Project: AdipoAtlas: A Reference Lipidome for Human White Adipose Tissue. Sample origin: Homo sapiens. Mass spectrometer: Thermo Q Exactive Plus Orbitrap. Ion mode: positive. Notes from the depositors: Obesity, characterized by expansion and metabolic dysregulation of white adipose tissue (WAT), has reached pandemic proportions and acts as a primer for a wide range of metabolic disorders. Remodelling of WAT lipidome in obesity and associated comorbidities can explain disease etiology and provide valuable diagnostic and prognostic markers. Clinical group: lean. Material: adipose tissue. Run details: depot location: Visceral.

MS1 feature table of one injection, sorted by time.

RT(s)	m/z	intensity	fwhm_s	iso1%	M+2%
365	199.949	3.7e5	3	-	-
365	239.978	3.1e5	3	-	-
365	454.756	2.9e5	5	49	-
365	240.016	2.5e5	2	-	-
365	224.038	2.3e5	2	-	-
366	222.005	2.4e6	4	-	-
366	198.989	1.5e6	3	-	-
366	209.040	1.3e6	3	-	-
366	245.079	7.0e5	5	-	-
366	198.951	4.9e5	3	-	-
366	174.014	4.9e5	3	-	-
366	165.001	4.3e5	3	-	-
366	189.073	4.2e5	6	-	-
366	304.965	4.0e5	2	-	-
366	206.028	3.9e5	3	-	-
366	189.970	3.9e5	3	-	-
366	787.984	3.1e5	3	-	-
366	531.334	2.5e5	4	-	-
366	200.947	2.5e5	3	-	-
366	185.959	2.5e5	3	-	-
366	801.999	2.5e5	3	-	-
366	280.954	2.7e6	3	-	-
366	244.954	2.2e6	4	-	-
366	247.004	2.1e6	3	-	-
366	329.007	1.8e6	3	-	-
366	271.973	1.5e6	4	-	-
366	228.984	1.5e6	6	-	-
366	186.989	1.4e6	10	-	-
366	164.921	1.1e6	3	-	-
366	444.961	8.7e5	4	-	-
366	281.952	8.7e5	3	-	-
366	369.113	8.5e5	4	-	-
366	347.131	8.3e5	4	-	-
366	282.950	8.3e5	3	-	-
366	157.084	7.9e5	8	-	-
366	363.955	7.9e5	5	-	-
366	364.953	6.8e5	2	-	-
366	246.951	6.1e5	4	-	-
366	550.975	5.9e5	8	-	-
366	724.923	5.4e5	3	-	-
366	171.099	4.7e5	4	-	-
366	328.927	4.1e5	3	-	-
366	249.002	3.2e5	2	-	-
366	366.169	2.9e5	2	-	-
367	362.957	1.7e6	6	-	-
367	448.979	1.3e6	16	-	-
367	468.971	1.2e6	3	-	-
367	366.975	1.2e6	7	-	-
367	686.955	1.2e6	5	-	-
367	490.963	1.1e6	11	-	-
367	809.960	8.9e5	2	-	-
367	741.981	8.0e5	2	-	-
367	408.960	8.0e5	10	-	-
367	411.010	7.4e5	17	-	-
367	353.976	7.4e5	5	-	-
367	367.952	7.1e5	3	-	-
367	632.977	7.0e5	4	-	-
367	392.990	5.9e5	3	-	-
367	645.954	5.8e5	2	-	-
367	326.957	5.6e5	3	-	-
367	572.967	5.3e5	4	-	-
367	520.296	4.3e5	3	-	-
367	153.064	4.3e5	4	-	-
367	721.944	3.5e5	5	-	-
367	162.941	3.1e5	2	-	-
367	528.959	2.8e5	2	-	-
367	677.977	2.3e6	10	-	-
367	818.965	1.7e6	3	-	-
367	727.957	1.1e6	3	-	-
367	435.979	6.6e5	5	-	-
367	173.079	6.2e5	4	-	-
367	575.017	5.2e5	4	-	-
367	369.950	4.0e5	3	-	-
368	258.054	1.5e6	14	-	-
368	340.057	1.5e6	13	-	-
368	850.961	7.7e5	5	-	-
369	626.487	2.7e6	3	-	-
369	172.980	1.9e6	14	-	-
369	994.999	1.8e6	4	71	-
369	351.011	1.6e6	9	-	-
369	596.476	1.3e6	12	-	-
369	708.990	1.2e6	12	-	-
369	238.067	1.0e6	8	-	-
369	719.480	7.8e5	3	-	-
369	983.974	6.8e5	2	-	-
369	746.434	6.4e5	3	-	-
369	365.017	6.2e5	12	-	-
369	891.963	6.0e5	4	-	-
369	718.979	2.4e6	8	-	-
369	900.968	2.2e6	11	-	-
369	790.492	1.9e6	4	-	-
369	672.006	1.8e6	9	-	-
369	795.011	1.8e6	5	-	-
369	836.012	1.4e6	9	-	-
369	1118.004	1.1e6	4	-	-
369	1061.695	1.1e6	5	-	-
369	447.020	8.1e5	10	-	-
369	493.013	7.0e5	17	-	-
369	205.006	5.6e5	5	-	-
369	351.216	5.5e5	3	-	-
369	638.999	5.4e5	5	-	-
370	590.994	2.5e6	14	22	-
370	1130.532	2.2e6	7	-	-
370	754.009	2.1e6	6	-	-
370	759.980	1.9e6	8	-	-
370	872.496	1.8e6	8	-	-
370	831.494	1.5e6	10	-	-
370	954.499	1.4e6	3	-	-
370	637.477	1.2e6	10	-	-
370	918.015	1.2e6	10	-	-
370	253.975	8.7e5	5	-	-
370	919.005	8.1e5	3	-	-
370	599.985	7.4e5	6	-	-
370	417.980	4.9e5	6	-	-
370	681.989	4.4e5	4	-	-
370	708.490	2.0e6	11	-	-
370	911.007	1.7e6	10	-	-
370	755.000	1.5e6	4	-	-
370	678.479	1.2e6	7	121	-
370	1144.033	1.1e6	8	-	-
370	1064.975	1.1e6	11	-	-
370	1041.019	9.7e5	8	-	-
370	1116.364	9.5e5	5	-	-
370	577.976	9.0e5	5	-	-
370	228.022	7.8e5	5	-	-
370	790.461	7.6e5	11	145	-
370	526.964	7.5e5	7	-	-
370	882.985	7.1e5	4	-	-
370	499.984	5.8e5	5	-	-
370	169.751	4.6e5	7	-	-
370	433.298	3.7e5	3	-	-
371	829.004	2.7e6	11	33	-
371	1034.361	1.5e6	4	-	-
371	502.981	1.4e6	12	-	-
371	1171.366	1.3e6	6	-	-
371	768.448	1.3e6	12	82	-
371	667.989	1.2e6	10	-	-
371	187.079	6.3e5	10	-	-
371	186.977	4.3e5	5	-	-
371	871.994	2.9e6	9	34	-
371	1171.534	1.9e6	6	139	-
371	1143.698	1.9e6	5	-	-
371	1089.363	1.3e6	7	-	-
371	1000.018	1.3e6	6	-	-
371	1077.002	1.3e6	3	85	-
371	1036.001	1.2e6	10	76	-
371	795.512	1.1e6	7	-	-
371	269.023	9.3e5	8	-	-
371	923.986	7.2e5	8	-	-
371	672.507	6.3e5	5	-	-
371	432.978	6.3e5	8	-	-
372	515.029	2.5e6	6	-	-
372	433.017	1.8e6	7	-	-
372	597.513	1.6e6	6	-	-
372	600.019	1.2e6	10	-	-
372	1062.029	1.2e6	4	-	-
372	1116.698	1.2e6	6	-	-
372	220.167	1.2e6	13	-	-
372	350.990	2.7e6	7	-	-
372	350.992	2.1e6	8	-	-
372	913.498	1.2e6	9	-	-
372	837.003	1.1e6	12	-	-
372	1159.005	1.1e6	7	-	-
372	762.521	9.7e5	7	-	-
372	679.044	9.2e5	8	-	-
373	186.990	1.8e6	8	-	-
373	877.013	1.7e6	7	-	-
373	953.997	1.7e6	10	-	-
373	269.010	1.7e6	12	-	-
373	499.075	1.5e6	6	-	-
373	885.526	1.1e6	4	-	-
373	596.978	1.0e6	8	-	-
373	801.484	8.1e5	4	-	-
373	501.259	8.1e5	13	-	-
373	186.912	7.8e5	12	-	-
373	433.030	7.5e5	5	-	-
373	245.079	7.0e5	9	-	-
373	187.006	6.3e5	10	-	-
373	1171.702	5.9e5	4	-	-
373	993.010	1.7e6	6	-	-
373	672.997	1.7e6	13	-	-
373	918.516	1.5e6	6	-	-
373	554.973	1.5e6	4	-	-
373	736.962	1.4e6	9	-	-
373	269.143	1.4e6	11	-	-
373	663.081	1.3e6	5	-	-
373	1118.506	1.2e6	8	-	-
373	479.246	1.2e6	9	-	-
373	749.992	1.0e6	10	-	-
373	959.016	9.7e5	9	64	-
373	186.913	7.3e5	9	-	-
373	187.010	5.4e5	6	-	-
373	203.681	4.9e5	3	-	-
373	529.024	4.6e5	6	-	-
373	1010.035	4.6e5	2	-	-
374	417.072	2.8e6	5	-	-
374	667.488	1.9e6	11	-	-
374	713.007	1.4e6	4	-	-
374	283.014	1.3e6	9	-	-
374	556.009	1.1e6	8	-	-
374	831.996	9.6e5	11	-	-
374	472.257	8.8e5	8	-	-
374	255.986	7.9e5	11	-	-
374	513.972	7.4e5	7	-	-
374	301.141	6.1e5	10	-	-
374	928.030	6.1e5	5	-	-
374	351.217	4.7e5	6	-	-
374	912.995	2.2e6	8	-	-
374	268.984	2.1e6	4	-	-
374	269.015	1.7e6	6	-	-
374	800.982	1.4e6	8	-	-
374	268.978	1.1e6	4	-	-
374	187.003	9.3e5	8	-	-
374	187.004	9.1e5	5	-	-
374	840.588	8.4e5	5	-	-
374	877.515	6.9e5	7	-	-
374	350.983	6.1e5	7	-	-
374	186.969	5.0e5	5	-	-
375	581.078	1.6e6	5	-	-
375	400.078	1.6e6	13	-	-
375	577.975	1.3e6	4	-	-
375	277.098	1.1e6	15	-	-
375	841.984	9.7e5	10	-	-
375	583.998	9.3e5	9	-	-
375	632.977	7.3e5	7	-	-
375	363.955	6.0e5	8	-	-
375	982.972	1.3e6	12	-	-
375	585.986	1.0e6	12	-	-
375	544.984	8.7e5	12	-	-
375	509.994	8.1e5	6	-	-
375	819.969	4.9e5	4	-	-
375	209.102	4.8e5	6	-	-
376	899.594	1.4e6	7	-	-
376	842.603	7.7e5	8	-	-
376	886.629	7.6e5	6	-	-
376	435.979	7.3e5	9	-	-
376	934.554	6.9e5	4	-	-
376	686.956	4.4e5	6	-	-
376	244.199	4.3e5	5	-	-
376	173.079	4.2e5	10	-	-
376	681.988	3.4e5	6	-	-
376	654.959	1.1e6	12	-	-
376	530.982	1.0e6	16	-	-
376	727.956	1.0e6	4	-	-
376	809.960	9.7e5	5	-	-
376	269.013	9.5e5	4	-	-
376	1062.595	8.0e5	6	55	-
376	666.001	7.3e5	12	-	-
376	748.004	7.2e5	7	-	-
376	246.951	5.8e5	8	-	-
376	417.980	5.1e5	2	-	-
376	556.996	4.8e5	6	-	-
376	638.999	4.0e5	10	-	-
377	575.016	8.1e5	7	-	-
377	850.962	5.8e5	4	-	-
377	326.957	5.5e5	7	-	-
377	901.971	4.7e5	4	-	-
377	369.950	3.1e5	10	-	-
377	320.071	2.9e5	4	-	-
377	186.992	2.5e6	4	-	-
377	852.551	1.1e6	7	77	-
377	550.975	9.6e5	5	-	-
377	517.982	6.6e5	15	-	-
377	1142.585	6.5e5	3	-	-
377	599.985	6.2e5	4	-	-
377	1144.600	4.5e5	3	75	-
377	299.183	4.5e5	5	-	-
377	353.976	4.4e5	9	-	-
377	843.607	3.6e5	9	-	-
378	898.591	2.8e6	7	-	-
378	980.594	9.0e5	6	-	-
378	790.575	8.3e5	5	-	-
378	572.966	5.6e5	7	-	-
378	812.976	5.6e5	5	-	-
378	747.801	5.0e5	4	-	-
378	900.598	4.6e5	7	-	-
378	870.803	4.1e5	2	-	-
378	410.930	4.1e5	4	-	-
378	410.957	3.2e5	3	-	-
378	502.262	3.0e5	5	-	-
378	244.954	1.6e6	7	-	-
378	271.973	9.9e5	8	-	-
378	1060.581	9.6e5	5	54	-
378	894.559	8.9e5	6	61	-
378	392.990	7.8e5	7	-	-
378	444.960	7.3e5	8	-	-
378	201.011	5.9e5	4	-	-
378	608.967	4.7e5	4	-	-
378	328.927	4.2e5	4	-	-
378	887.633	3.9e5	4	-	-
378	1104.607	3.7e5	5	-	-
378	746.793	2.7e5	3	-	-
379	812.556	2.5e6	6	51	-
379	978.578	1.0e6	7	-	-
379	937.573	6.2e5	6	-	-
379	427.991	5.4e5	8	-	-
379	534.637	4.2e5	5	-	-
379	690.970	4.0e5	4	-	-
379	474.993	3.7e5	9	-	-
379	882.598	3.4e5	5	-	-
379	856.789	2.7e5	3	-	-
379	216.085	1.7e6	7	-	-
379	281.952	6.5e5	13	-	-
379	367.952	5.8e5	10	-	-
379	514.769	5.4e5	4	-	-
379	185.115	3.6e5	12	-	-
379	528.959	3.1e5	5	-	-
380	364.953	6.0e5	8	-	-
380	733.785	4.5e5	4	-	-
380	299.009	3.4e5	6	-	-
380	304.965	2.8e5	4	-	-
380	591.998	2.5e5	4	-	-
380	940.602	2.8e6	5	45	16
380	854.567	2.5e6	7	58	-
380	802.572	1.8e6	6	55	-
380	1034.565	1.7e6	4	67	26
380	329.007	1.3e6	9	-	-
380	936.570	1.2e6	6	-	-
380	1116.569	9.6e5	5	68	-
380	1020.589	7.9e5	4	67	-
380	1158.579	6.2e5	4	-	-
380	981.597	6.0e5	6	-	-
380	345.988	5.9e5	10	-	-
380	1022.604	5.6e5	6	75	-
380	509.814	4.9e5	6	-	-
380	1102.592	4.8e5	4	-	-
380	246.924	4.8e5	6	-	-
380	511.790	4.6e5	8	81	-
380	775.288	4.5e5	4	-	-
380	174.014	3.4e5	3	-	-
380	946.075	2.8e5	3	94	-
380	935.503	2.7e5	6	-	-
380	189.970	2.6e5	5	-	-
380	549.312	2.5e5	7	-	-
381	952.563	2.9e6	5	57	17
381	280.954	1.6e6	10	-	-
381	222.005	1.5e6	12	-	-
381	780.590	1.5e6	5	48	-
381	247.004	1.3e6	11	19	-
381	884.575	8.6e5	3	-	-
381	514.267	8.5e5	4	-	-
381	282.950	7.9e5	9	-	-
381	822.570	6.3e5	6	69	-
381	632.794	5.9e5	4	54	-
381	790.963	5.7e5	8	-	-
381	900.682	5.3e5	7	83	-
381	796.612	4.8e5	5	-	-
381	966.578	4.0e5	3	88	-
381	215.089	3.8e5	3	-	-
381	610.781	3.6e5	3	-	-
381	924.569	2.9e5	4	-	-
381	498.782	5.7e5	16	-	-
381	743.957	4.4e5	10	68	-
381	796.799	3.2e5	4	-	-
381	755.798	3.1e5	5	-	-
381	746.937	2.4e5	4	-	-
382	198.989	9.3e5	13	-	-
382	933.573	5.5e5	5	107	-
382	891.564	4.2e5	4	-	-
382	893.576	4.2e5	3	-	-
382	932.566	3.9e5	5	61	-
382	199.949	2.7e5	8	-	-
383	157.975	1.9e6	5	-	-
383	994.573	1.7e6	6	54	-
383	509.312	9.7e5	4	-	-
383	1160.595	8.4e5	5	49	-
383	892.572	8.0e5	3	72	-
383	1076.576	7.8e5	5	64	-
383	164.921	7.0e5	12	-	-
383	157.084	5.8e5	13	-	-
383	789.059	5.3e5	4	-	-
383	996.083	4.6e5	3	-	-
383	1159.584	4.2e5	3	-	-
383	905.580	4.0e5	3	-	-
383	239.978	3.9e5	8	-	-
383	885.580	3.9e5	6	-	-
383	974.574	3.6e5	6	103	-
383	171.099	3.6e5	13	-	-
383	804.531	3.2e5	5	70	-
383	874.666	2.8e5	10	-	-
383	876.684	2.8e5	4	-	-
383	809.561	9.5e5	5	133	-
383	823.576	8.5e5	5	69	-
383	842.567	5.6e5	5	54	-
383	741.479	5.5e5	10	106	-
383	474.793	4.6e5	17	-	-
383	476.769	3.8e5	8	70	-
383	553.701	2.5e5	6	91	-
383	852.072	2.5e5	4	-	-
383	669.353	2.3e5	6	-	-
384	810.569	2.2e6	4	86	-
384	786.541	1.9e6	6	49	-
384	844.582	1.3e6	7	69	-
384	1078.592	1.2e6	6	70	37
384	843.573	6.8e5	7	93	-
384	878.700	6.6e5	8	62	-
384	955.081	6.1e5	4	110	-
384	992.557	6.0e5	6	56	-
384	423.770	5.4e5	6	-	-
384	872.071	5.0e5	3	-	-
